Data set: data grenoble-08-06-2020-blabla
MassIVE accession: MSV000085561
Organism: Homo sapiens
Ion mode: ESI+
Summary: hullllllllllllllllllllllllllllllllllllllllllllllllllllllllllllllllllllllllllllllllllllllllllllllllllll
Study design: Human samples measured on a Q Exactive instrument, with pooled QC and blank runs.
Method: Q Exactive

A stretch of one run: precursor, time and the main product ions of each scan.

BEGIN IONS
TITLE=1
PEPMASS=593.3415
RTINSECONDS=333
136.0776 4
164.0728 9
180.1044 3
211.1256 5
212.1337 5
225.1417 6
270.1396 3
271.1479 7
283.1476 3
285.1633 28
343.1698 40
344.1774 77
468.2549 5
593.3408 100
END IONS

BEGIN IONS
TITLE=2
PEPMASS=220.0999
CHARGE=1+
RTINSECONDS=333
68.0512 6
72.0460 5
79.0560 9
91.0560 11
103.0560 13
105.0717 67
107.0510 13
120.0827 13
129.0718 13
130.0670 14
131.0511 6
144.0829 4
146.0984 16
156.0830 15
174.0938 91
220.0997 100
END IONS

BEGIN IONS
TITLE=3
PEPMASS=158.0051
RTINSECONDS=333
78.9988 12
97.0094 40
106.9938 24
112.1141 4
120.0254 3
125.0044 100
130.0098 3
148.0205 10
END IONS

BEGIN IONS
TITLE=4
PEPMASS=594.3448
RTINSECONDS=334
55.0556 3
136.0777 3
164.0731 7
211.1252 3
212.1309 4
225.1421 3
226.1450 2
264.2725 2
271.1466 4
272.1510 2
283.1490 2
285.1631 13
286.1670 13
343.1699 18
344.1759 54
345.1807 45
469.2567 3
594.3445 100
END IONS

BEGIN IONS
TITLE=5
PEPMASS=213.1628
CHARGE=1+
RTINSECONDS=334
55.0558 7
72.0461 5
72.0825 89
84.0826 6
86.0982 49
100.0775 7
114.0932 11
140.1453 37
153.0567 3
168.1407 24
185.1674 29
213.1627 100
END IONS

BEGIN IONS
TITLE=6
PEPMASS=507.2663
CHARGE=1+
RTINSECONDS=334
119.0874 17
131.0877 16
133.1029 35
135.1189 20
145.1032 21
147.1189 25
157.1031 17
159.1191 17
200.0734 22
253.1987 19
283.2097 21
295.2094 54
313.2202 54
331.2312 26
459.2431 25
471.2432 43
489.2543 70
507.2669 100
END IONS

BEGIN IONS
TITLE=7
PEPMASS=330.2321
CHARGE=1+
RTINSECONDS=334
55.0557 2
60.0824 11
67.0559 28
81.0716 3
83.0873 2
85.0302 31
109.1030 52
127.1136 21
141.1293 5
144.1038 4
169.1245 3
271.1584 3
330.2317 100
END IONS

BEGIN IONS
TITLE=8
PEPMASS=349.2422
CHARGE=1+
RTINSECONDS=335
81.0717 8
105.0717 9
107.0874 10
119.0874 8
143.0874 9
145.1029 11
147.1190 12
157.1034 9
159.1194 10
175.1145 15
253.1976 14
283.2102 21
295.2093 27
301.2200 100
313.2206 34
319.2307 25
331.2306 46
349.2420 28
END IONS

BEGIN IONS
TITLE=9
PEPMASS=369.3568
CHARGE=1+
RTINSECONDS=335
55.0559 7
67.0559 11
69.0716 8
81.0717 18
83.0872 8
93.0717 9
95.0873 20
105.0717 12
107.0874 8
109.1030 17
119.0872 9
121.1032 7
133.1033 9
135.1187 15
147.1187 27
161.1348 18
175.1506 6
369.3564 100
END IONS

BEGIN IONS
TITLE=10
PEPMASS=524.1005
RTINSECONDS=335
58.0668 3
72.0825 45
246.9282 66
250.0656 6
264.0811 2
524.0997 100
END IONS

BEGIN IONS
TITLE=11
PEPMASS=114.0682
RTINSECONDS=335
68.0512 13
69.0714 2
70.0668 4
72.0461 2
72.0825 1
72.9389 6
73.0485 9
79.0558 1
86.0617 3
86.0731 9
86.0979 1
87.0457 1
90.9495 2
91.0026 2
91.0592 28
96.0828 1
104.0836 2
114.0680 100
END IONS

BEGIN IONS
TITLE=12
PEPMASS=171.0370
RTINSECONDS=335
55.0558 11
60.9881 4
72.0461 59
78.9987 16
83.0873 14
84.0464 6
88.9543 3
89.0727 61
89.9417 4
97.0094 82
107.0874 4
120.0255 43
125.9628 4
130.0098 31
130.0520 4
148.0205 100
148.9792 15
171.0371 7
END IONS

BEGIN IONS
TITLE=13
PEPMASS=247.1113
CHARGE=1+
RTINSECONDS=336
72.0825 9
96.9505 7
118.0670 8
120.0826 23
130.0670 43
132.0827 20
144.0829 10
146.0621 55
151.0776 7
159.0939 100
169.0783 4
170.0624 14
187.0893 14
188.0732 100
201.1050 79
205.1002 28
229.1005 9
247.1110 8
END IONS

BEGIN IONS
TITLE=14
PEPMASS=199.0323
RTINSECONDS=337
74.0981 25
78.9987 9
93.0717 13
97.0095 22
100.0775 7
106.9938 41
107.0874 5
111.0458 5
117.0718 5
125.0044 100
128.9528 6
135.0824 35
139.0772 11
148.0205 7
153.0931 61
158.0050 42
176.0159 36
181.0884 73
END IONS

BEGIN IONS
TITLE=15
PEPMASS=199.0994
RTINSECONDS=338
55.9360 10
74.0981 22
78.9988 7
93.0717 10
97.0094 22
100.0775 7
106.9938 35
125.0044 100
128.9527 14
135.0824 24
139.0772 9
146.9634 14
148.0206 9
153.0931 41
158.0050 38
158.9637 7
176.0158 34
181.0884 49
END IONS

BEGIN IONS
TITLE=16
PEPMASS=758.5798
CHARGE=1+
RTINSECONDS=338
60.0824 9
71.0746 4
86.0982 37
125.0017 23
184.0759 100
758.5785 59
END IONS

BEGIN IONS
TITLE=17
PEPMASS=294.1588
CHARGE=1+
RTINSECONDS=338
69.0352 100
87.0458 97
105.0564 30
155.0723 24
161.0662 5
173.0832 39
191.0940 38
259.1211 14
277.1320 16
END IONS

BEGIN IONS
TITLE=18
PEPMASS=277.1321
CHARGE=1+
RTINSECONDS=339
69.0352 100
87.0458 83
105.0564 28
141.1042 5
155.0724 16
173.0832 19
191.0947 7
END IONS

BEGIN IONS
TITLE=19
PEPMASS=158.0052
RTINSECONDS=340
78.9987 11
97.0094 44
106.9938 26
112.1140 5
125.0044 100
130.0096 4
130.0671 4
148.0205 10
END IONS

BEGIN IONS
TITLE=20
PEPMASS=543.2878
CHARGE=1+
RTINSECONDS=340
85.0301 9
93.0716 7
95.0145 7
141.0202 31
149.1346 9
161.0982 17
253.1985 30
271.2094 43
283.2099 8
289.2198 13
295.2088 12
313.2198 19
331.2311 100
349.2415 42
489.2545 14
507.2662 18
525.2780 15
543.2869 19
END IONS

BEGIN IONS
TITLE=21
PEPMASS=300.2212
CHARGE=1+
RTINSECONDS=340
60.0824 10
69.0716 15
85.0302 100
111.1187 7
139.1136 10
241.1464 8
300.2209 80
END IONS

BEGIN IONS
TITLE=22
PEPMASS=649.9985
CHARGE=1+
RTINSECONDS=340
58.0668 19
72.0825 59
187.0782 3
649.9979 100
END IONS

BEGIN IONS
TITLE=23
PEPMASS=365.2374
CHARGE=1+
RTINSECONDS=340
93.0719 7
105.0717 7
107.0874 6
121.0667 22
123.0824 7
131.0871 6
145.1029 7
147.1189 8
149.1342 7
180.1043 6
185.1355 6
225.1666 6
269.1935 20
299.2057 6
311.2040 11
329.2153 25
347.2263 45
365.2370 100
END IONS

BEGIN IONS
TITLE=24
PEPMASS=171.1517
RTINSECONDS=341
55.0558 10
72.0461 51
78.9987 10
83.0873 15
89.0727 50
89.9416 6
97.0094 83
107.0874 4
107.9522 5
120.0255 43
125.9629 8
130.0097 37
130.0518 3
130.9685 11
148.0205 100
148.9790 27
153.0932 3
171.1515 83
END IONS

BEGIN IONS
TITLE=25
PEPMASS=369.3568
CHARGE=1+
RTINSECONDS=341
67.0559 10
69.0715 6
81.0716 19
83.0872 8
93.0718 10
95.0874 18
105.0718 10
107.0874 7
109.1031 17
119.0873 8
123.1189 6
133.1031 7
135.1186 12
147.1188 23
149.1346 6
161.1347 17
175.1503 7
369.3563 100
END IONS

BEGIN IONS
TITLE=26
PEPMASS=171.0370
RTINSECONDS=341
55.0558 14
69.0716 3
72.0461 52
78.9988 15
83.0873 17
84.0462 3
89.0727 56
93.0716 4
97.0094 84
97.1030 4
120.0255 39
125.9628 4
130.0098 37
130.9685 5
143.0415 3
148.0205 100
148.9792 16
171.0371 8
END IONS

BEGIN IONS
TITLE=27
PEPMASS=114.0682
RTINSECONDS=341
58.0666 1
68.0512 13
69.0717 2
70.0669 4
72.0460 2
72.9389 5
73.0485 10
86.0617 2
86.0730 10
86.0982 1
90.9496 1
91.0030 4
91.0592 32
96.0825 2
104.0837 2
114.0681 100
END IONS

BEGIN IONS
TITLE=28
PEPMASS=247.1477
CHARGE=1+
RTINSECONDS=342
72.0824 9
120.0827 25
130.0671 100
172.0780 18
174.1301 10
188.0729 3
219.1523 6
247.1475 19
END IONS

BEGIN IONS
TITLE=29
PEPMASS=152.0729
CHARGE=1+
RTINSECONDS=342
88.0061 5
97.0114 5
110.0619 92
111.0219 3
111.0458 4
152.0727 100
END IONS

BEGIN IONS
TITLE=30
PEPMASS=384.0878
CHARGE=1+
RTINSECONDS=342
78.0355 3
122.0620 9
138.0569 100
152.0724 4
153.0804 23
154.0512 4
168.0678 8
200.0403 88
384.0868 24
END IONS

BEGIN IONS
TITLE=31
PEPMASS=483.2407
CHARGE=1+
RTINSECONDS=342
55.0558 4
83.0872 8
122.0983 100
126.0932 7
164.1093 12
182.1200 27
247.1836 54
289.1944 4
307.2054 15
322.1317 3
340.1429 5
447.2188 6
465.2292 27
483.2398 56
END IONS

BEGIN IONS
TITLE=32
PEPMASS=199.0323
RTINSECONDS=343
55.9361 3
74.0981 23
78.9987 7
97.0094 19
100.0775 8
106.9938 36
125.0044 100
128.9528 6
130.0098 4
146.9631 5
148.0205 10
158.0050 41
176.0157 38
END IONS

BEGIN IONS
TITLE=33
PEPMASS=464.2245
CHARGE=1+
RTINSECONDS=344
69.0714 5
84.0824 4
86.0980 5
112.0776 4
115.0562 5
137.0615 24
143.0509 6
160.0537 4
171.0461 6
175.0775 4
203.0729 74
209.1096 6
269.1326 5
288.1631 50
297.1272 56
316.1484 4
404.2019 5
464.2269 100
END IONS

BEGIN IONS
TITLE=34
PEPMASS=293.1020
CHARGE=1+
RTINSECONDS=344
56.0510 5
60.0459 5
60.0824 10
74.0618 11
86.0618 17
88.0411 10
102.0568 6
104.0725 3
114.0568 15
132.0674 75
137.0477 3
160.0626 100
183.0526 8
270.0316 3
293.1017 50
END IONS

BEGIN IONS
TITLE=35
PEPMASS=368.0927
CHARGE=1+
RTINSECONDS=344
65.0402 9
92.0513 77
122.0619 28
138.0569 6
140.0725 8
152.0727 28
170.0836 3
184.0452 26
185.0546 4
368.0923 100
END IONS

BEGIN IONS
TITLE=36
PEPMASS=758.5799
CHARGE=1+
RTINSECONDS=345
60.0824 8
71.0746 4
86.0982 38
125.0017 26
184.0759 100
758.5786 61
END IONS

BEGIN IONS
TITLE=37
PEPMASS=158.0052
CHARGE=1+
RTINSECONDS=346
78.9987 11
97.0094 42
106.9937 25
112.1138 5
120.0254 4
125.0044 100
130.0098 4
148.0204 11
END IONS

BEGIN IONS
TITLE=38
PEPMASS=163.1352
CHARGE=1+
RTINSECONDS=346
53.0402 5
55.0558 49
57.0715 100
79.0558 10
80.9469 14
83.0873 13
89.0615 85
100.0263 8
101.0978 26
107.0721 21
107.0875 9
116.9680 22
117.0718 7
118.0365 6
133.0304 12
135.0464 12
135.0824 14
139.9841 54
END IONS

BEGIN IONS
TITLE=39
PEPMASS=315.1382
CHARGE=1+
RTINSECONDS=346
83.0872 7
199.0896 7
199.1259 11
210.0949 26
212.0968 23
224.1097 8
227.1208 100
241.1372 7
252.1043 10
253.1373 11
255.1162 65
269.1318 41
270.1165 18
272.1193 17
287.1423 75
297.1272 73
297.2248 10
315.1376 98
END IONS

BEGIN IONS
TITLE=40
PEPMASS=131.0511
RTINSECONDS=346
75.0279 3
85.0087 5
85.0494 3
85.0858 12
86.0616 7
86.0981 27
88.0059 7
91.0563 3
93.0386 5
96.9518 7
97.0107 13
103.0560 100
107.9523 5
108.0244 6
125.9631 6
131.0509 48
END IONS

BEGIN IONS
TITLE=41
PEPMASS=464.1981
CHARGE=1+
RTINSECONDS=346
69.0712 4
84.0821 3
86.0977 5
112.0767 5
115.0554 5
137.0616 27
143.0510 9
147.0815 3
160.0529 5
161.0615 3
171.0463 7
175.0772 8
188.0486 4
203.0728 100
288.1631 95
297.1264 10
464.1946 79
END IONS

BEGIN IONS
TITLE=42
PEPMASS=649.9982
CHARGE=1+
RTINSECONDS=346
58.0667 10
72.0825 58
171.0461 3
207.0829 2
235.0785 5
263.0736 24
372.8264 13
374.9553 4
389.9791 4
516.8892 2
587.9604 12
649.9973 100
END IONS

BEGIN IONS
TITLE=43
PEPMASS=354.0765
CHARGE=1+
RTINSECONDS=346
53.0401 5
80.0513 3
82.0667 2
108.0462 5
110.0619 33
126.0569 50
136.0413 2
138.0569 36
140.0183 2
156.0677 6
170.0293 30
185.0545 14
306.0728 2
321.0959 3
354.0763 100
END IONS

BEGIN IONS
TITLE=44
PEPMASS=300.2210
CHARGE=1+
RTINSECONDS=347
60.0825 6
69.0715 4
71.0508 4
85.0302 71
99.0459 100
139.1137 5
241.1465 12
300.2207 100
END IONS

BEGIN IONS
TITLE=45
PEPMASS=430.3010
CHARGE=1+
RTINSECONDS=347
76.0411 20
81.0717 8
91.0560 6
105.0716 9
107.0873 7
119.0873 8
121.1031 6
133.1031 9
145.1032 8
147.1189 10
158.0833 7
159.1191 9
171.1191 6
199.1508 7
213.1666 10
337.2566 10
412.2896 32
430.3005 100
END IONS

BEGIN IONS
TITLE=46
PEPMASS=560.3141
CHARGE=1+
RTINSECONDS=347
85.0302 17
141.0203 17
157.1034 14
159.1191 12
213.1303 12
253.1983 22
277.1995 11
283.2092 21
295.2097 39
301.2201 34
313.2196 40
331.2307 54
349.2420 67
367.2523 11
489.2548 13
507.2645 16
525.2767 26
560.3139 100
END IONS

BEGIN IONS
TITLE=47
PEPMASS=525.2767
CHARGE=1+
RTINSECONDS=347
93.0714 10
107.0872 12
133.1033 9
141.0201 9
143.0873 9
145.1028 9
175.1141 12
253.1987 18
283.2087 25
295.2094 27
301.2199 88
313.2191 29
319.2312 26
331.2308 29
349.2419 100
489.2547 13
507.2667 35
525.2761 80
END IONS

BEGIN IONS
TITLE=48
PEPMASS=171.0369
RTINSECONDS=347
55.0558 11
69.0715 3
72.0461 52
78.9987 15
83.0873 16
84.0460 3
89.0727 59
89.9416 4
97.0094 92
102.0148 3
107.9525 4
120.0254 47
125.9632 4
130.0098 37
130.9682 5
148.0205 100
148.9791 15
171.0367 7
END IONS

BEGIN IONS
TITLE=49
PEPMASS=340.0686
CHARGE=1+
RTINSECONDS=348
86.0076 6
209.0624 21
261.0817 45
294.0620 100
340.0681 47
END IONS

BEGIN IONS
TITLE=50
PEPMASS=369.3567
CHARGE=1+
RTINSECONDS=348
67.0559 8
69.0715 9
81.0716 19
83.0872 9
92.0513 10
93.0716 8
95.0873 20
105.0718 10
107.0874 8
109.1029 16
119.0874 6
121.1030 8
133.1031 8
135.1186 12
147.1188 22
149.1346 6
161.1346 18
369.3563 100
END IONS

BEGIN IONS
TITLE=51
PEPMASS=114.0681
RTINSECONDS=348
68.0512 11
69.0716 2
70.0667 3
71.0307 1
72.0460 2
72.0823 1
72.9388 5
73.0485 8
83.0873 1
86.0618 2
86.0731 11
86.0979 1
90.9495 1
91.0028 2
91.0592 24
96.0824 1
104.0837 3
114.0681 100
END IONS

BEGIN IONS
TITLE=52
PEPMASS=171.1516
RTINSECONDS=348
55.0558 11
72.0461 51
78.9987 14
83.0873 14
84.0462 5
89.0727 58
89.9418 6
97.0094 84
107.0872 3
107.9523 6
120.0255 42
125.9628 7
130.0098 38
130.9682 8
143.0418 3
148.0205 100
148.9791 25
171.1515 81
END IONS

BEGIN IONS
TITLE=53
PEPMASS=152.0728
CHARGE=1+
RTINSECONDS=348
88.0060 8
97.0113 6
110.0619 93
111.0221 4
111.0458 3
152.0727 100
END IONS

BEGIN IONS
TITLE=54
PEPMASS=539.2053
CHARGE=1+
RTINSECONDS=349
82.0669 3
183.0628 2
211.0581 4
213.1048 16
224.1100 19
225.1049 4
227.1208 7
239.0538 10
239.1208 2
264.2719 8
267.1171 3
282.1163 2
283.1238 12
285.1270 4
299.1433 8
461.1692 3
520.5148 2
539.2049 100
END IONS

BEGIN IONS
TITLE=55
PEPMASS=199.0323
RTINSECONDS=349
55.9360 4
74.0981 19
78.9988 8
97.0094 23
100.0775 5
106.9938 36
125.0044 100
128.9526 5
130.0097 5
146.9631 5
148.0204 9
158.0050 41
176.0158 37
END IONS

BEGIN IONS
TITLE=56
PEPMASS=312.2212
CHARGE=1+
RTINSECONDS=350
60.0824 11
67.0559 7
85.0302 100
109.1030 6
133.1030 4
253.1467 3
312.2209 63
END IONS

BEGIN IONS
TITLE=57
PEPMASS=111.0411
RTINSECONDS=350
55.0558 5
56.9663 5
68.0511 9
79.0007 5
82.0542 8
83.0510 4
83.0622 15
87.0059 35
88.0060 100
96.0112 6
96.9489 6
97.0113 82
99.0147 5
100.0128 8
106.0167 7
END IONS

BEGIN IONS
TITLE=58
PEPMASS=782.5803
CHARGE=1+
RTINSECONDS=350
60.0824 7
71.0746 5
86.0982 40
98.9860 3
125.0017 24
146.9839 4
184.0759 100
782.5790 72
END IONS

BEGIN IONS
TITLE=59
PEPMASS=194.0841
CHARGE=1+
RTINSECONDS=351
55.0194 3
94.0670 49
101.0252 8
106.0670 5
130.0671 34
135.0460 8
148.0777 100
176.0731 30
END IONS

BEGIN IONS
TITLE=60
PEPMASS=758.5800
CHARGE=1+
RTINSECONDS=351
60.0824 7
71.0747 4
86.0982 35
125.0017 23
184.0759 100
758.5785 57
END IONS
